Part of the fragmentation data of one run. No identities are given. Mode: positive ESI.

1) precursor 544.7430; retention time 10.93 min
<mz_values>173.1234 175.1614 269.1425 291.2060 335.2562 377.2980 378.3134 393.3439 394.2748 403.1469 411.3212 508.3474 510.2620 525.4091 526.2599 527.2794 528.2856 529.2518</mz_values>
<intensity_values>9 11 7 8 49 89 22 23 9 9 14 7 14 8 74 33 10 100</intensity_values>

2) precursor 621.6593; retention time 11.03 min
<mz_values>221.0732 307.0880 308.0855 309.1119 365.1265 500.3439 540.3320 576.2239 585.3394 602.2987 603.3461 604.2841 605.2991</mz_values>
<intensity_values>4 100 9 7 12 4 3 3 10 6 17 16 6</intensity_values>

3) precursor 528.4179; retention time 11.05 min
<mz_values>255.1435 335.2033 336.2680 404.2703 467.2586 482.3118 483.3282 485.2774 509.3493 510.2839 511.2330 512.2395</mz_values>
<intensity_values>5 20 7 4 6 5 6 10 26 100 47 10</intensity_values>

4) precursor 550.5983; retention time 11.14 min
<mz_values>236.0863 237.0455 238.1069 272.1273 294.0781 504.3007 532.4106</mz_values>
<intensity_values>100 13 6 3 17 6 5</intensity_values>

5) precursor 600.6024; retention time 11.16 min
<mz_values>177.0760 256.9704 257.1680 301.2633 415.2155 495.3542 539.2444 581.2432 582.3448 583.3278 584.2824</mz_values>
<intensity_values>4 5 4 3 17 12 6 4 4 100 19</intensity_values>

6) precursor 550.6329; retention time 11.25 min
<mz_values>219.9686 233.9955 236.0748 237.0509 238.0202 294.1452 295.0742 405.2539 413.2056 503.7726 504.3920 519.6228 531.2068 532.2355 540.5922 540.8544 541.1091 541.2997</mz_values>
<intensity_values>4 5 100 12 4 15 10 5 5 4 5 4 8 9 9 4 7 10</intensity_values>

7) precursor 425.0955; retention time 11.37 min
<mz_values>281.1050 365.1774 366.1733 389.2584 407.2690 408.2938</mz_values>
<intensity_values>4 40 8 3 100 22</intensity_values>

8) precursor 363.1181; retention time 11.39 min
<mz_values>133.0644 177.1175 195.1395 215.2375 239.1708 252.9592 257.2018 265.1779 269.3350 279.2092 291.1388 301.7415 304.1156 305.1840 343.2409 344.0983 345.1635 347.3262</mz_values>
<intensity_values>24 5 30 6 9 7 11 8 100 6 6 12 7 14 8 7 12 8</intensity_values>

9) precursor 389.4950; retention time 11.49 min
<mz_values>123.1460 197.1320 211.1086 223.0695 225.0790 235.0430 237.1313 239.1262 249.0773 263.0802 264.0847 265.0666 291.1022 293.1459 305.1511 319.2189 320.1931 334.1988</mz_values>
<intensity_values>44 34 26 20 17 30 18 17 16 100 15 32 19 20 47 84 18 18</intensity_values>

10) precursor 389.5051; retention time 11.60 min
<mz_values>123.1487 171.0471 197.0893 211.0685 223.0928 225.0859 235.0258 237.1040 239.0834 249.1626 263.1194 265.1096 277.1159 281.1682 291.1853 305.1503 319.1342 333.1628</mz_values>
<intensity_values>36 20 29 25 31 26 43 22 21 17 100 29 25 14 17 44 77 16</intensity_values>

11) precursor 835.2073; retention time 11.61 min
<mz_values>265.1139 267.1016 271.1865 309.0936 315.2268 353.1564 397.2155 597.3162 635.2858 729.4889 773.4786 816.5905 817.4796 818.4106</mz_values>
<intensity_values>7 4 4 3 10 6 3 3 21 4 5 3 100 27</intensity_values>

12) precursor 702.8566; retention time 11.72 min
<mz_values>223.1371 265.0474 271.0273 283.2199 309.1472 315.1773 459.1684 503.2490 504.2253 597.3602 641.3629 684.8844 685.4323 686.3640</mz_values>
<intensity_values>3 3 8 4 4 7 4 17 3 5 6 7 100 23</intensity_values>

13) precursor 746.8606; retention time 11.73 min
<mz_values>223.1397 264.8476 271.2458 309.2324 315.0903 353.0283 441.2361 465.5493 546.8470 547.1938 548.1862 641.4739 685.4533 686.3171 729.4435 730.0087 730.4042 731.5861</mz_values>
<intensity_values>3 5 8 3 7 6 4 5 6 20 4 6 6 7 100 5 23 4</intensity_values>

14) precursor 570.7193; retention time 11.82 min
<mz_values>271.1808 315.2646 371.1776 465.3678 553.3318 554.3082 554.9529</mz_values>
<intensity_values>4 4 15 4 100 33 3</intensity_values>

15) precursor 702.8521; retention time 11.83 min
<mz_values>221.0452 271.1770 315.2247 353.1186 459.1747 460.1575 503.2317 641.3243 684.1917 685.3602 686.3116</mz_values>
<intensity_values>14 8 6 6 3 4 21 7 4 100 26</intensity_values>

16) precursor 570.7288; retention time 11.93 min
<mz_values>177.0443 271.1466 315.2258 371.2200 372.1758 465.2755 552.8489 553.3606 554.3141 555.2834</mz_values>
<intensity_values>3 4 7 16 4 3 5 100 27 5</intensity_values>

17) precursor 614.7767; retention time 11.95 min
<mz_values>221.0742 265.1340 271.1742 283.1820 309.1645 314.9937 315.2483 327.1395 397.1252 415.1605 416.1613 509.2722 553.3574 596.7404 597.3508 598.3216 599.3270</mz_values>
<intensity_values>7 5 6 3 3 3 9 4 3 22 6 4 4 4 100 23 5</intensity_values>

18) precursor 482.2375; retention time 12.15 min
<mz_values>283.1307 465.2947 466.3003</mz_values>
<intensity_values>14 100 19</intensity_values>

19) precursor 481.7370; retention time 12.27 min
<mz_values>283.1345 355.1926 356.1830 464.5027 464.7771 465.3109 466.3388</mz_values>
<intensity_values>10 100 22 3 4 35 13</intensity_values>

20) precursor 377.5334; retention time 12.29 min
<mz_values>133.0934 151.0456 171.0781 176.8805 177.1428 195.1127 196.1352 265.0841 292.3063 293.1197 307.2365 332.0844 333.0333 333.3201 341.3293 346.3462 359.2266 360.1522</mz_values>
<intensity_values>16 5 6 5 14 100 6 5 7 11 15 7 5 6 5 17 21 6</intensity_values>

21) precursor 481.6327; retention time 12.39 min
<mz_values>283.1630 355.1827 356.1891 435.2680 462.3148 463.3032 464.4027 465.3242 466.3135</mz_values>
<intensity_values>7 100 21 3 4 4 4 40 10</intensity_values>

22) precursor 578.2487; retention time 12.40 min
<mz_values>236.0618 237.0212 238.1509 248.0478 294.0808 377.3897 399.2763 449.3972 465.1149 467.2939 476.3500 531.2821 532.3002 533.2439 559.4034 560.3135 561.3357 561.7119</mz_values>
<intensity_values>100 8 7 6 26 7 6 6 6 20 6 7 8 7 7 13 9 5</intensity_values>

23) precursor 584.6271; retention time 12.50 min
<mz_values>221.1824 285.2180 286.3295 300.2153 329.0901 371.1642 523.3938 565.4998 566.3192 566.8965 567.3397 568.3025</mz_values>
<intensity_values>3 5 3 3 3 15 4 5 5 7 100 17</intensity_values>

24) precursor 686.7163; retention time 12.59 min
<mz_values>221.0625 309.1696 343.0596 415.2256 459.2557 581.3673 625.4109 668.3496 669.4144 670.4085</mz_values>
<intensity_values>5 5 5 3 25 4 5 20 100 22</intensity_values>

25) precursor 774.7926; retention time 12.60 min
<mz_values>265.1218 299.1170 309.1687 343.1677 353.1372 537.3363 547.2074 548.3304 661.4469 669.4184 713.3576 751.4511 757.4633 758.1036 758.4006</mz_values>
<intensity_values>3 6 6 5 8 4 14 7 4 6 3 3 100 6 16</intensity_values>

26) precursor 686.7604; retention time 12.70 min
<mz_values>265.0909 299.1094 343.1217 397.2250 405.2341 415.1967 459.2354 493.4394 625.3078 668.3232 668.6056 669.3866 670.3682 671.4583</mz_values>
<intensity_values>3 3 5 4 4 3 22 3 7 7 4 100 21 4</intensity_values>

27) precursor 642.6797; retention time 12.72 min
<mz_values>221.1409 299.1673 309.1401 343.2031 371.2034 415.1749 537.4127 581.3330 625.3670 626.3394 627.3015</mz_values>
<intensity_values>6 4 4 6 4 21 4 4 100 23 4</intensity_values>

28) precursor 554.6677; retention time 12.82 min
<mz_values>327.1370 328.1436 371.0359 537.3361 538.0261 538.2758 539.3552</mz_values>
<intensity_values>17 4 6 100 5 16 4</intensity_values>

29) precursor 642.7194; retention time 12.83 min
<mz_values>221.1118 265.0782 309.1217 343.1421 371.2246 415.2234 416.2401 529.3266 537.2444 581.3911 624.7106 625.3436 626.2978</mz_values>
<intensity_values>3 6 4 7 5 42 7 3 3 4 3 100 17</intensity_values>

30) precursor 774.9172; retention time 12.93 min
<mz_values>221.1294 283.2157 299.1880 309.1794 343.0342 353.1207 397.1724 459.2588 547.2578 669.2901 756.6533 757.4196 758.4006</mz_values>
<intensity_values>3 3 7 6 6 3 5 3 18 4 3 100 27</intensity_values>

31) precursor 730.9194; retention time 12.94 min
<mz_values>265.0906 299.1992 309.1466 343.2006 459.2303 503.2303 504.1707 625.3919 669.4411 713.4520 714.3785</mz_values>
<intensity_values>5 6 5 12 4 23 3 8 6 100 26</intensity_values>

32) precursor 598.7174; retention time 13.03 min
<mz_values>299.1787 371.1784 372.1876 580.9022 581.3569 582.3164</mz_values>
<intensity_values>5 15 4 6 100 20</intensity_values>

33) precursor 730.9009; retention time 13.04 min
<mz_values>264.8837 283.1174 299.2232 311.1940 343.1707 349.1472 397.1129 449.2293 459.2353 503.2321 504.1679 538.3881 625.3405 669.3564 685.3351 713.3875 714.3572 715.5308</mz_values>
<intensity_values>5 7 19 6 11 5 5 4 4 25 4 6 6 6 4 100 26 8</intensity_values>

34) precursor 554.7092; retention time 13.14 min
<mz_values>327.1451 328.1385 537.3523 538.3598 539.3743</mz_values>
<intensity_values>17 3 100 26 5</intensity_values>

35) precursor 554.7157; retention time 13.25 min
<mz_values>299.1830 327.1646 343.1428 537.3553 538.3133</mz_values>
<intensity_values>3 17 4 100 31</intensity_values>

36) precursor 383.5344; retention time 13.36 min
<mz_values>160.0790 187.1469 200.9528 208.9913 264.3030 306.0219 325.1561 329.1107 336.1229 341.0800 342.0625 361.3827 361.8489 362.3557 363.7916 364.2704 365.9591 366.3222</mz_values>
<intensity_values>21 22 18 37 19 22 32 28 18 100 19 48 20 83 19 61 19 23</intensity_values>

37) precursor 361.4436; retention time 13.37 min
<mz_values>122.9280 131.1469 133.0247 151.0652 152.0844 174.9590 215.1156 233.9591 245.1469 268.1341 268.3116 297.1346 299.1530 302.2669 317.2906 342.2674 343.1805 344.0511</mz_values>
<intensity_values>6 3 15 100 4 5 6 4 4 6 8 5 12 4 3 21 4 5</intensity_values>

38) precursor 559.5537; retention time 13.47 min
<mz_values>236.9323 269.2608 311.2146 363.1223 439.3158 440.2924 441.3171 455.2627 479.2715 480.2203 481.2930 513.2850 513.9534 540.2533 540.9495 541.2099 542.2949 543.2098</mz_values>
<intensity_values>4 5 4 4 100 24 4 4 28 7 4 7 6 3 4 6 9 6</intensity_values>

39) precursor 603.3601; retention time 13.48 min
<mz_values>483.3389 484.3677 485.3163 499.3918 523.3325 524.4140</mz_values>
<intensity_values>100 24 3 4 23 5</intensity_values>

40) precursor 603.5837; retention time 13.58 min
<mz_values>483.3337 484.3549 485.3396 499.3684 523.3120 524.3444</mz_values>
<intensity_values>100 31 4 4 20 6</intensity_values>

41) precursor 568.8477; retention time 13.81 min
<mz_values>245.0683 271.2426 273.0901 283.0947 327.2081 357.2547 371.1831 481.2545 482.2589 495.2837 509.2767 523.3431 550.4178 550.8365 551.3557 552.3403 553.1071 553.3402</mz_values>
<intensity_values>7 6 11 5 6 4 18 24 7 5 3 7 7 4 100 34 8 12</intensity_values>

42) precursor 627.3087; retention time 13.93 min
<mz_values>221.0832 223.0371 268.8797 269.2706 283.3216 355.0476 371.1740 372.2347 415.2541 513.2335 514.1566 521.3337 607.3967 608.3356 609.3909 610.3400 611.2512 625.4292</mz_values>
<intensity_values>4 11 4 20 19 23 32 8 11 7 3 5 4 6 100 36 9 4</intensity_values>

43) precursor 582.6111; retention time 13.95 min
<mz_values>221.1302 283.2076 327.1858 371.2319 440.3813 469.3115 563.3119 564.5043 565.3497 566.3328</mz_values>
<intensity_values>6 6 27 7 4 4 4 9 100 17</intensity_values>

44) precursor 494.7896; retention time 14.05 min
<mz_values>242.2936 268.2788 270.3317 271.3088 283.1336 298.3242 477.3285 478.3469 479.2801</mz_values>
<intensity_values>6 4 100 18 3 10 42 19 7</intensity_values>

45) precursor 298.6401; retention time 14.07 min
<mz_values>109.1154 133.1228 145.0223 164.9906 185.0888 193.2409 198.9626 224.0374 226.1779 238.1781 240.1779 253.0868 261.0692 270.3056 279.3052 279.9906 281.1466 282.2824</mz_values>
<intensity_values>58 62 59 40 91 44 54 85 33 60 57 67 64 57 81 100 53 97</intensity_values>

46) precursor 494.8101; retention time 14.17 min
<mz_values>239.1682 242.2868 270.3264 271.3209 279.0378 283.1147 298.2712 381.3271 382.3312 383.2914 449.2495 454.1592 476.2728 476.4589 477.3329 478.2918 479.3288</mz_values>
<intensity_values>10 3 32 6 4 20 6 17 3 4 6 4 7 3 100 32 20</intensity_values>

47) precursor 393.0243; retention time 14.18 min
<mz_values>113.0638 149.0198 150.0543 166.9711 169.0005 195.0529 260.0774 260.7652 267.1478 268.1416 269.1647 279.0634 281.2059 291.1127 309.1412 335.3095 375.2197 377.3259</mz_values>
<intensity_values>12 100 8 17 6 7 10 13 10 16 12 31 29 5 7 8 18 14</intensity_values>

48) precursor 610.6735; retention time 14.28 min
<mz_values>268.9414 269.9524 270.9796 284.9678 355.0352 356.0171 357.0370</mz_values>
<intensity_values>13 4 3 10 100 31 15</intensity_values>

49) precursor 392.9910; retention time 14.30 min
<mz_values>149.0329 150.0730 167.0004 170.9892 173.0107 177.0312 195.1105 227.1656 251.0754 260.7966 267.1522 268.1481 269.1144 279.0721 281.2172 309.0858 373.3078 375.2070</mz_values>
<intensity_values>100 10 27 7 11 7 17 11 16 9 18 83 25 49 9 8 10 32</intensity_values>

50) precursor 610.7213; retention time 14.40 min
<mz_values>268.9402 269.9272 284.9773 355.0200 356.0189 357.0067</mz_values>
<intensity_values>12 4 6 100 33 11</intensity_values>

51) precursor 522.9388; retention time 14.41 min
<mz_values>247.0842 268.3345 270.2738 296.1824 298.3139 299.3129 373.1780 481.1780 505.3188</mz_values>
<intensity_values>4 9 33 7 100 16 4 5 3</intensity_values>

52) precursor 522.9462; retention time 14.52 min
<mz_values>233.1513 251.0730 270.3120 296.3202 297.2397 298.3512 299.3127 360.2522 361.2128 451.3573 465.3251 479.3892 486.4615 503.3096 504.1365 505.3192 506.3297 507.2613</mz_values>
<intensity_values>6 15 100 13 14 91 22 5 5 6 17 12 5 8 21 44 13 14</intensity_values>

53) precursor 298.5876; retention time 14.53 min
<mz_values>121.1467 124.1152 133.0840 160.8343 175.0215 177.0809 218.9641 225.1774 239.1383 252.2091 253.1771 254.1545 255.1468 261.2719 264.0844 266.1779 278.2380 279.2314</mz_values>
<intensity_values>26 33 41 42 46 29 27 33 49 36 39 29 54 26 42 33 62 100</intensity_values>

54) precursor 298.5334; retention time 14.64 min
<mz_values>129.0524 147.0813 195.2051 211.1469 223.2406 230.0850 244.9906 252.7649 253.0566 255.0531 261.1469 263.2094 268.2733 269.2097 270.3342 279.0868 280.2979 291.9601</mz_values>
<intensity_values>52 39 52 83 86 33 37 46 80 83 90 56 72 77 100 91 42 77</intensity_values>

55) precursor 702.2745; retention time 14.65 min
<mz_values>223.0495 223.9856 266.9869 268.9896 284.9418 297.1124 299.0024 354.9819 356.0051 358.8986 371.0998 429.0472 430.0478 445.0475 446.0988 666.1601 666.9190 667.5497</mz_values>
<intensity_values>13 3 6 12 6 4 4 27 5 6 16 100 29 24 17 8 5 5</intensity_values>

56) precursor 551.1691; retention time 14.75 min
<mz_values>298.3527 299.3292 341.2335 534.4236 535.3698</mz_values>
<intensity_values>64 15 8 3 100</intensity_values>

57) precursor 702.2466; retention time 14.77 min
<mz_values>223.0460 297.0297 309.2845 355.0168 370.9056 371.1000 429.0767 430.0742 445.0574 445.9858 487.2599 503.2322 531.4401 655.4235 656.4114 665.4002 683.4583 685.3638</mz_values>
<intensity_values>34 19 16 37 15 13 100 23 35 19 15 29 14 14 15 12 22 17</intensity_values>

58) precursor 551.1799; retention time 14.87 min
<mz_values>283.1125 297.2891 299.3469 341.3259 391.0822 505.3496 507.3373 532.5134 533.0824 533.3881 535.4017 540.7628</mz_values>
<intensity_values>4 4 35 5 3 3 3 5 3 5 100 4</intensity_values>

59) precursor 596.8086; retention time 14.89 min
<mz_values>177.1362 327.1425 328.2608 341.2246 342.1514 371.2028 385.1344 551.3895 552.3175 561.3173 577.1248 577.4924 578.4062 578.6633 579.3495 579.9631 580.4415 581.3528</mz_values>
<intensity_values>4 8 6 4 3 15 4 4 7 8 3 5 6 4 100 5 17 15</intensity_values>

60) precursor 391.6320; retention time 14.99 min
<mz_values>149.0089 157.0691 173.1254 187.1238 199.0650 239.1087 251.1281 257.2096 265.1309 266.1492 267.1763 268.1860 279.1238 283.2518 307.1352 321.1917 322.1971 375.2795</mz_values>
<intensity_values>22 21 32 32 20 19 32 28 84 29 48 20 19 28 81 100 19 22</intensity_values>

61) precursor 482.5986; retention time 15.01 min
<mz_values>177.1138 283.1613 284.1198 463.2888 464.3052 464.6534 465.2967 465.9089 466.3117 467.3168</mz_values>
<intensity_values>3 58 7 3 5 8 100 5 25 4</intensity_values>

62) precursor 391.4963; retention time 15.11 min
<mz_values>145.0729 149.0517 167.0064 175.1180 177.0439 185.1594 195.0600 213.0970 251.0514 265.0674 267.2047 279.0964 283.1085 307.1439 321.1886 372.3631 373.3437 376.2695</mz_values>
<intensity_values>14 80 35 15 14 22 32 20 35 14 20 53 14 42 100 45 27 22</intensity_values>

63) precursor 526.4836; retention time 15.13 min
<mz_values>221.1746 255.1379 283.2408 315.2158 327.1819 328.1795 399.1789 400.1668 471.3816 507.3194 508.3870 508.8032 509.3154 510.0484 510.3367</mz_values>
<intensity_values>5 5 5 6 75 8 8 4 3 9 10 7 100 7 20</intensity_values>

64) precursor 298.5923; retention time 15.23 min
<mz_values>133.0901 142.0530 148.1150 173.9907 178.8655 179.9972 188.1155 208.1153 236.9282 240.1756 241.2098 251.1780 252.2101 252.7947 253.1041 262.9908 279.0585 280.2214</mz_values>
<intensity_values>74 29 32 29 83 32 31 36 49 78 63 76 86 30 100 46 38 37</intensity_values>

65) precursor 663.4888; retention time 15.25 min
<mz_values>283.3035 405.2252 489.3749 495.2997 496.2742 551.2944 551.8555 552.2736 607.3234 608.2777</mz_values>
<intensity_values>3 3 9 38 19 92 4 36 100 37</intensity_values>

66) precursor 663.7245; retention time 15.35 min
<mz_values>495.2769 496.2876 497.3137 551.3190 552.2624 553.2975 607.3199 608.2839</mz_values>
<intensity_values>26 19 5 85 33 7 100 29</intensity_values>

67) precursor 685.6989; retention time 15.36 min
<mz_values>299.3030 334.7405 349.2720 384.2486 405.1802 428.9797 429.8659 451.2304 493.4076 494.3597 515.3368 535.8738 619.6879 650.3343 665.5601 667.4504 668.2772 669.3142</mz_values>
<intensity_values>13 11 12 34 38 32 13 13 27 17 100 14 12 15 11 23 47 36</intensity_values>

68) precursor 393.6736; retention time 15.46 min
<mz_values>199.1067 211.1523 213.1503 223.2006 227.0825 251.1566 253.1515 265.1136 267.1229 268.1299 269.1768 270.1767 305.1748 309.1884 335.2421 336.2390 375.3251 377.3456</mz_values>
<intensity_values>4 14 4 3 4 10 8 4 20 100 39 6 5 9 17 4 6 5</intensity_values>

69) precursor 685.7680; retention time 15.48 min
<mz_values>354.9599 365.7717 383.2102 429.9671 444.9907 455.7406 494.3171 495.3616 504.4596 515.4720 519.3967 554.2666 575.3030 639.9390 668.1779 668.3632 669.3166 670.4193</mz_values>
<intensity_values>86 34 34 34 38 57 34 34 31 93 31 37 33 79 100 72 85 64</intensity_values>

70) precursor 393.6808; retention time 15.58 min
<mz_values>195.1295 199.1301 211.1506 213.1453 241.1576 251.1603 253.1395 265.2681 267.1796 268.1451 269.1434 270.1990 297.2026 309.2350 335.2531 336.2028 375.2856 377.2909</mz_values>
<intensity_values>6 9 11 4 5 10 8 4 26 100 42 8 4 7 17 4 10 36</intensity_values>

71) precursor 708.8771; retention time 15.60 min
<mz_values>227.1639 551.3074 552.2922 607.3355 608.3585 609.2857 639.4805 640.4093 663.3947 664.3580</mz_values>
<intensity_values>3 3 4 26 17 4 15 7 100 35</intensity_values>

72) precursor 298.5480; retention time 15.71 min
<mz_values>124.0838 127.0534 170.9906 177.0847 179.0530 186.9279 209.0844 235.0884 235.2409 251.1542 252.0842 252.9901 262.1779 270.2661 279.1410 279.8353 280.1633 281.2772</mz_values>
<intensity_values>9 15 15 13 16 17 19 39 11 17 29 15 48 34 100 17 64 16</intensity_values>

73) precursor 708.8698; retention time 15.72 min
<mz_values>607.3323 608.3266 639.4661 640.4890 663.3965 664.3484 665.3951 673.4407</mz_values>
<intensity_values>33 16 11 3 100 46 3 4</intensity_values>

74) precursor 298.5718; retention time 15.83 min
<mz_values>100.0844 126.8443 149.1692 177.0402 179.0847 180.0148 212.2265 214.0218 221.1155 233.1784 242.0838 251.0450 253.0846 255.2097 272.2099 279.1560 280.1060 281.0326</mz_values>
<intensity_values>35 30 47 32 81 60 63 25 51 28 35 91 94 63 100 65 61 52</intensity_values>

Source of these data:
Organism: Fungi
Acquired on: amaZon X
Preparation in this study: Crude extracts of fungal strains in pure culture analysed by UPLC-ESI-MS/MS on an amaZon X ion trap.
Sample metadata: material: crude extract of pure fungal culture; setting: root endosphere isolate; method: UPLC-ESI-MS/MS, amaZon X
Dataset: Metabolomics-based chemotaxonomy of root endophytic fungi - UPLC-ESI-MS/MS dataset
